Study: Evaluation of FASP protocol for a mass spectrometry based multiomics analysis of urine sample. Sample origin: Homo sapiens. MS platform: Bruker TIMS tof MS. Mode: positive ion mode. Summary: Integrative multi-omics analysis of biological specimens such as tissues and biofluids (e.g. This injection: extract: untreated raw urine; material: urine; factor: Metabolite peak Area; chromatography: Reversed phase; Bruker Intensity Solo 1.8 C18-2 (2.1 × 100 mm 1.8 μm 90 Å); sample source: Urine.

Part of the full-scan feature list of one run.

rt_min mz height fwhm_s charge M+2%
7.91 263.088 1.9e3 9 - -
7.91 277.150 1.8e3 10 - -
7.92 237.181 4.9e3 6 1 -
7.92 537.153 4.3e3 8 1 -
7.92 297.086 3.2e3 8 - -
7.92 559.134 2.7e3 8 - -
7.92 285.129 2.6e3 4 - -
7.92 398.248 1.7e3 6 - -
7.93 121.026 3.3e3 8 - -
7.93 304.156 2.8e3 6 - -
7.93 175.073 1.9e3 6 - -
7.94 385.141 3.5e3 13 - -
7.94 268.137 2.9e3 7 - -
7.94 252.120 2.4e3 8 - -
7.94 264.159 1.8e3 8 - -
7.94 174.183 1.7e3 5 - -
7.95 452.240 3.4e3 5 1 -
7.95 388.156 1.7e3 10 - -
7.96 267.119 7.6e3 7 1 -
7.96 471.213 5.0e3 7 1 -
7.96 85.027 4.9e3 5 - -
7.96 100.074 3.9e3 5 - -
7.96 123.078 2.5e3 9 - -
7.96 393.110 2.0e3 8 - -
7.96 432.304 1.9e3 4 - -
7.96 219.171 1.7e3 8 - -
7.97 479.184 8.5e3 7 1 -
7.97 286.675 7.4e3 4 - -
7.97 60.080 5.0e3 6 - -
7.97 247.129 2.6e3 10 - -
7.97 483.140 2.5e3 8 - -
7.97 416.295 2.0e3 6 - -
7.97 463.151 1.8e3 7 - -
7.98 223.093 7.0e3 7 - -
7.98 265.139 3.5e3 11 1 -
7.98 399.160 3.1e3 6 1 -
7.98 485.252 1.8e3 11 - -
7.99 219.098 6.6e3 8 - -
7.99 237.108 4.8e3 6 1 -
7.99 501.166 4.6e3 7 1 -
